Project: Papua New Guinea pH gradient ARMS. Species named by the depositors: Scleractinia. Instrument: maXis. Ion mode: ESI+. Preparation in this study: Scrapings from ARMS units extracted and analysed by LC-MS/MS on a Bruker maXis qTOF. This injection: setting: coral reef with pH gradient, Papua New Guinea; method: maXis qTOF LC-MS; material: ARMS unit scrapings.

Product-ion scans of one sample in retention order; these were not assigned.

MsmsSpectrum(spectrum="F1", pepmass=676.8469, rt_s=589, masses=np.array([336.9309, 404.9219, 472.9034, 226.9517, 200.9532, 448.9113, 337.9280, 474.9191, 362.9190, 372.2180, 197.9776, 158.9621, 515.8992, 405.9236, 335.2193, 401.9422, 493.1865, 66.9591, 268.9369, 362.9291, 317.2511, 270.9845]), heights=np.array([100, 93, 55, 53, 32, 30, 25, 25, 21, 21, 19, 18, 17, 17, 16, 16, 16, 16, 16, 16, 15, 15]))

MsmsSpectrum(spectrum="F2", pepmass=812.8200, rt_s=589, masses=np.array([226.9539, 472.9031, 540.8920, 158.9677, 336.9305, 430.9220, 605.9009, 676.8628, 393.3003, 473.8965, 265.9702, 404.9202, 566.9088, 385.2195, 542.9237, 365.9590, 576.9309, 431.9173, 464.8933, 647.8972, 786.5707, 537.9119]), heights=np.array([100, 33, 27, 24, 21, 19, 17, 16, 14, 14, 14, 13, 13, 11, 11, 11, 11, 11, 11, 11, 11, 10]))

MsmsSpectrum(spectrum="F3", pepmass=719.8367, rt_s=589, masses=np.array([226.9522, 243.9414, 310.9214, 158.9664, 200.9502, 427.2478, 242.9284, 362.9326, 379.9174, 717.5273, 310.9125, 404.9081, 336.9122, 311.9309, 333.2037, 308.8977, 240.9637, 455.3072, 176.9731, 716.6834, 388.8568, 446.9333]), heights=np.array([100, 39, 25, 22, 21, 17, 16, 16, 16, 16, 15, 15, 15, 15, 15, 14, 14, 14, 14, 13, 13, 12]))

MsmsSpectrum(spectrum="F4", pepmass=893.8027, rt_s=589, masses=np.array([226.9528, 430.9180, 158.9686, 414.9633, 822.8363, 418.0664, 362.9251, 812.8420, 465.2324, 610.8884, 363.9458, 814.8519, 889.7037, 466.5340, 498.9801, 258.9015, 419.2555, 488.8809, 566.8831, 648.8905, 692.8522, 676.8871]), heights=np.array([100, 36, 32, 22, 21, 21, 19, 18, 18, 18, 17, 16, 16, 16, 16, 15, 15, 15, 14, 14, 14, 14]))

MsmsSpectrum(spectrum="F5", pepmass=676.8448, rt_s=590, masses=np.array([226.9531, 336.9307, 404.9120, 472.9086, 200.9546, 158.9653, 401.9347, 473.8926, 337.9315, 405.9191, 430.9156, 362.9312, 540.8928, 265.9648, 651.8838, 614.3254, 668.8785, 474.9105, 305.1776, 402.9250, 266.9751, 413.2639]), heights=np.array([100, 99, 71, 66, 55, 40, 33, 27, 26, 25, 24, 23, 21, 20, 20, 18, 16, 16, 15, 15, 15, 15]))

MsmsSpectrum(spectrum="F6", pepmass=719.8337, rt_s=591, masses=np.array([226.9552, 242.9267, 310.9388, 514.8894, 158.9629, 362.9280, 378.9173, 466.5417, 243.9438, 263.1356, 379.9091, 129.9887, 329.1538, 310.9145, 265.9810, 582.8618, 353.2568, 381.2952, 401.9485, 448.9019, 676.8794, 294.9309]), heights=np.array([100, 57, 37, 32, 27, 27, 25, 24, 23, 22, 21, 20, 20, 19, 18, 18, 18, 17, 17, 17, 17, 16]))

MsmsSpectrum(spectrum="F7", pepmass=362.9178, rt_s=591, masses=np.array([158.9651, 90.9784, 226.9556, 230.0592, 119.0857, 107.0917, 100.1099, 275.2153, 99.0771, 162.0987, 242.0574, 361.2399, 298.2414, 129.9543, 354.1111, 357.9189, 159.9647, 159.0372, 305.1446]), heights=np.array([100, 59, 29, 16, 16, 14, 14, 13, 13, 12, 12, 12, 12, 11, 11, 9, 9, 7, 4]))

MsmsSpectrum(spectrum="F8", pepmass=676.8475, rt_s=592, masses=np.array([336.9260, 404.9171, 472.9025, 200.9532, 226.9514, 158.9683, 265.9625, 430.9175, 439.1502, 514.8863, 607.0936, 440.9788, 401.9360, 227.9513, 333.9503, 345.2354, 182.1969, 447.9059, 337.7036, 650.8759, 473.8376, 515.8818]), heights=np.array([100, 68, 40, 26, 22, 21, 21, 17, 13, 13, 12, 12, 11, 11, 11, 11, 10, 10, 10, 10, 10, 10]))

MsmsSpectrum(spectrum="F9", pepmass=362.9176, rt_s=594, masses=np.array([158.9632, 90.9758, 226.9518, 277.1882, 233.1140, 302.1324, 230.0649, 215.0751, 232.0517, 240.0535, 346.1731, 247.1386, 333.1707, 160.8862, 159.9611]), heights=np.array([100, 31, 28, 17, 16, 15, 15, 13, 12, 12, 11, 9, 9, 9, 6]))

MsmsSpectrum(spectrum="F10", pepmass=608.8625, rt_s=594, masses=np.array([200.9509, 226.9483, 336.9228, 420.8945, 417.8785, 242.9329, 270.9709, 498.9299, 402.9451, 251.1848, 201.9519, 227.9589, 301.2026, 243.9400, 276.9331, 129.9870, 268.9435, 294.9559, 302.9633, 206.9632, 228.9516, 229.7955]), heights=np.array([100, 30, 24, 10, 10, 9, 9, 9, 9, 8, 8, 8, 8, 8, 8, 8, 7, 7, 7, 7, 7, 7]))

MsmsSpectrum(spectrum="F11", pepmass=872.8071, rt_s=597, masses=np.array([226.9513, 158.9627, 430.9153, 566.8877, 600.8540, 362.9239, 106.9660, 599.8642, 441.2920, 532.9088, 634.8721, 459.1156, 338.2742, 869.7408, 374.8891, 455.3088, 391.9414, 598.8196, 584.8660, 802.8362, 406.9684, 804.0604]), heights=np.array([100, 56, 40, 29, 28, 27, 21, 21, 18, 18, 18, 18, 17, 17, 17, 16, 16, 16, 16, 16, 15, 15]))

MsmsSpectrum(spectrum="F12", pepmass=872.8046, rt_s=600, masses=np.array([226.9505, 430.9135, 498.8963, 566.8884, 158.9704, 599.8874, 634.8876, 605.8981, 404.9559, 362.9263, 665.8896, 667.8632, 635.8705, 228.9532, 669.2011, 227.9575, 760.7550, 846.8166, 667.9403, 203.0408, 265.9510, 412.9731]), heights=np.array([100, 32, 29, 19, 15, 14, 14, 12, 12, 11, 11, 11, 11, 10, 10, 10, 10, 10, 10, 10, 10, 10]))

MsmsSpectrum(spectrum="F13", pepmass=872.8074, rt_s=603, masses=np.array([226.9499, 362.9272, 430.9147, 422.8840, 522.1536, 365.2569, 381.9317, 736.8943, 227.0029, 393.0536, 600.8186, 666.8228, 485.3000, 598.8408, 583.9139, 437.2006, 735.0280, 719.8694, 363.9365, 498.8997, 599.8774, 634.8687]), heights=np.array([100, 51, 34, 22, 19, 18, 18, 17, 17, 17, 17, 17, 17, 17, 17, 16, 16, 16, 15, 15, 15, 15]))

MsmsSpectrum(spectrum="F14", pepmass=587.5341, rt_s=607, masses=np.array([226.9524, 158.9629, 336.9268, 200.9532, 303.1622, 90.9787, 242.9216, 277.1232, 362.9122, 190.9233, 404.9183, 584.4613, 227.9526, 176.1231, 251.0000, 258.9958, 405.2996, 244.9826, 176.9349, 244.9421, 430.9181, 554.3783]), heights=np.array([100, 62, 46, 39, 31, 30, 27, 27, 27, 26, 26, 23, 23, 22, 22, 22, 22, 21, 21, 21, 21, 21]))

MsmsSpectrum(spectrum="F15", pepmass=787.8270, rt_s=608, masses=np.array([226.9513, 158.9650, 379.9096, 362.9330, 430.9102, 378.9123, 311.9399, 469.9330, 243.9389, 498.9012, 485.9131, 566.9054, 535.8528, 420.8912, 200.9571, 336.9282, 447.9053, 519.9221, 540.8630, 381.1573, 632.3491, 310.9284]), heights=np.array([100, 32, 29, 27, 25, 20, 19, 19, 19, 19, 18, 18, 17, 16, 16, 16, 16, 16, 15, 15, 14, 14]))

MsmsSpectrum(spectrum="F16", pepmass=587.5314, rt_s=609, masses=np.array([226.9528, 362.9529, 371.1451, 251.1325, 318.8640, 336.9272, 365.7473, 197.9736, 125.0952, 215.0938, 158.9628, 329.2318, 256.2009, 585.7614, 200.9502, 362.9266, 430.9017, 498.8959, 129.9878, 243.9371, 244.9484, 421.9017]), heights=np.array([100, 48, 43, 42, 40, 40, 40, 40, 38, 37, 36, 35, 34, 34, 33, 33, 33, 32, 31, 30, 29, 28]))

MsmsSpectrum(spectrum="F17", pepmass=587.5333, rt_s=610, masses=np.array([226.9520, 158.9673, 200.9521, 326.9022, 228.9596, 405.0221, 519.2449, 232.0977, 339.1118, 453.1718, 585.2828, 250.1424, 529.4576, 585.5958, 239.0930, 404.9069, 129.9832, 175.9457, 362.9420, 227.9594, 337.9290, 553.8334]), heights=np.array([100, 85, 64, 31, 28, 27, 27, 27, 27, 25, 25, 23, 23, 23, 23, 23, 22, 22, 22, 22, 22, 21]))

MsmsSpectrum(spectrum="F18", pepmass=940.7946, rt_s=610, masses=np.array([226.9491, 430.9178, 566.8882, 702.8737, 362.9194, 868.6758, 926.8448, 158.9722, 243.9426, 598.8614, 200.9564, 242.9241, 447.9041, 449.9154, 498.9088, 90.9804, 461.4197, 352.9085, 363.8684, 394.8894, 734.8036, 762.8168]), heights=np.array([100, 30, 30, 29, 26, 20, 20, 19, 19, 19, 18, 18, 18, 18, 17, 17, 17, 17, 17, 16, 16, 16]))

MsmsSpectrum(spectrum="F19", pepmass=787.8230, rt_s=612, masses=np.array([226.9500, 379.9131, 336.9225, 362.9261, 158.9647, 242.9283, 446.8936, 431.9214, 447.9022, 393.3557, 378.9123, 200.9580, 129.9854, 692.8365, 430.9156, 447.4070, 785.3524, 175.0387, 216.9153, 191.0644, 489.8769, 515.8794]), heights=np.array([100, 25, 22, 22, 21, 21, 17, 16, 16, 15, 14, 13, 13, 13, 12, 11, 11, 11, 11, 11, 11, 11]))

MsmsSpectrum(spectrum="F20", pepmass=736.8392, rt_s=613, masses=np.array([226.9496, 430.9118, 566.8823, 362.9265, 634.8837, 226.9852, 463.8829, 431.9135, 466.0587, 703.1154, 294.9383, 129.9860, 437.1957, 447.9100, 598.8539, 703.8649, 158.9625, 405.8492, 462.8033, 464.8436, 218.9317, 326.9070]), heights=np.array([100, 66, 46, 33, 27, 25, 22, 19, 18, 17, 17, 15, 14, 14, 14, 14, 14, 14, 14, 14, 13, 13]))

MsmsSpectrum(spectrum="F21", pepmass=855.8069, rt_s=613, masses=np.array([226.9510, 362.9247, 447.9068, 158.9636, 243.9404, 430.9151, 242.9290, 511.9351, 541.8732, 476.9187, 706.8672, 422.8756, 447.9451, 451.3071, 265.9621, 381.8965, 216.9250, 647.8987, 227.9633, 726.0819, 128.9556, 456.9393]), heights=np.array([100, 44, 37, 30, 27, 25, 24, 23, 21, 19, 19, 19, 18, 18, 17, 17, 17, 17, 16, 16, 16, 16]))

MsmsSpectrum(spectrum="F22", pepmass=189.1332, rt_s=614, masses=np.array([134.0947, 149.1205, 144.0814, 150.1243, 160.1185, 173.1081, 128.9626, 146.0999, 174.9899, 145.0960, 160.0983, 119.0576, 174.1088, 108.0786, 122.9633, 115.0506]), heights=np.array([100, 28, 14, 14, 14, 14, 13, 13, 12, 10, 10, 9, 9, 8, 8, 4]))

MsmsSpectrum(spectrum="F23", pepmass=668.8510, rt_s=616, masses=np.array([226.9531, 158.9643, 362.9294, 566.8977, 634.8507, 294.9454, 394.9049, 464.3248, 532.8266, 299.1495, 430.9069, 124.0204, 379.9196, 586.8513, 569.8938, 364.9565, 488.8818, 265.9639, 404.9237, 473.3224, 228.9591, 446.8915]), heights=np.array([100, 49, 47, 45, 32, 29, 28, 21, 20, 20, 19, 19, 18, 18, 17, 17, 17, 16, 16, 16, 15, 15]))

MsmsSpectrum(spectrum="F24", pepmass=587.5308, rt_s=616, masses=np.array([336.9290, 158.9651, 226.9514, 362.9387, 585.3576, 545.4791, 401.9297, 430.9014, 499.4490, 404.9119, 313.9297, 385.1980, 453.8646, 453.1653, 379.9273, 454.8446, 243.9373, 521.2153, 492.3402, 585.4395, 294.9448, 318.8965]), heights=np.array([100, 90, 85, 67, 56, 52, 48, 47, 46, 45, 44, 43, 43, 41, 40, 40, 39, 39, 38, 38, 37, 37]))

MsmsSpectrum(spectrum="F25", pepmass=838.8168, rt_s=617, masses=np.array([362.9259, 430.9144, 226.9523, 498.9010, 158.9632, 294.9427, 432.9057, 568.9001, 393.3094, 702.8927, 363.9243, 566.8802, 173.0834, 431.9155, 770.7822, 836.6062, 160.8441, 495.9360, 633.4154, 499.9030, 174.9365, 469.3593]), heights=np.array([100, 88, 73, 47, 30, 18, 13, 12, 11, 10, 9, 9, 9, 9, 8, 8, 8, 8, 8, 7, 7, 7]))

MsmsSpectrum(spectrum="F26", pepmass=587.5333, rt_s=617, masses=np.array([587.5420, 226.9514, 265.9662, 404.9149, 380.9902, 227.9539, 451.1806, 451.2726, 390.9054, 304.1401, 226.9835, 268.9742, 430.9116, 317.9228, 564.8393, 380.9475, 546.3802, 585.4445, 200.9585, 362.9334, 312.9742, 348.4037]), heights=np.array([100, 53, 31, 14, 14, 13, 13, 13, 12, 11, 11, 11, 10, 10, 10, 10, 10, 10, 10, 9, 9, 9]))

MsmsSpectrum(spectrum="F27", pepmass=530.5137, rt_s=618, masses=np.array([226.9502, 496.8303, 158.9607, 289.1507, 299.9265, 528.4229, 174.9413, 263.0980, 159.9664, 227.9593, 287.0934, 354.8964, 107.9641, 483.3904, 285.1073, 329.2474, 265.1000, 362.9232, 256.9587, 485.3941, 528.3268, 140.9609]), heights=np.array([100, 20, 19, 19, 16, 16, 16, 15, 14, 13, 13, 13, 12, 12, 12, 12, 12, 12, 11, 11, 11, 10]))

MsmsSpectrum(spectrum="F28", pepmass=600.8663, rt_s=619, masses=np.array([226.9498, 362.9193, 430.9169, 158.9616, 365.1297, 598.3644, 276.9369, 277.1754, 336.9230, 566.8959, 227.9519, 265.9821, 530.4608, 597.8874, 294.9414, 498.9308, 123.9400, 505.9256, 258.9181, 419.0762, 202.9490, 430.8011]), heights=np.array([100, 35, 35, 25, 16, 15, 13, 13, 13, 13, 12, 12, 12, 12, 11, 11, 11, 11, 10, 10, 10, 10]))

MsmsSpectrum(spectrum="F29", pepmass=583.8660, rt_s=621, masses=np.array([226.9489, 158.9649, 243.9448, 244.9746, 164.0805, 200.9515, 305.0946, 237.8851, 124.0440, 353.9225, 265.9572, 309.9002, 519.2676, 362.9237, 107.9663, 202.7706, 336.9280, 268.9637, 416.2293, 271.1157, 581.4854, 133.0829]), heights=np.array([100, 58, 44, 35, 29, 24, 22, 21, 20, 19, 19, 19, 19, 18, 18, 18, 17, 17, 17, 16, 16, 15]))

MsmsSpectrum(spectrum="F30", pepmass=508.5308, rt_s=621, masses=np.array([158.9619, 239.9585, 175.9483, 226.9558, 129.9866, 173.0198, 371.1517, 237.9895, 487.8221, 372.1570, 330.8904, 404.7898, 162.9404, 237.1336, 270.9289, 284.2847, 310.8258, 176.9741, 393.3006, 252.9105, 333.8621, 106.9471]), heights=np.array([100, 63, 60, 54, 53, 50, 50, 49, 48, 47, 46, 46, 45, 45, 44, 44, 42, 41, 37, 36, 35, 34]))
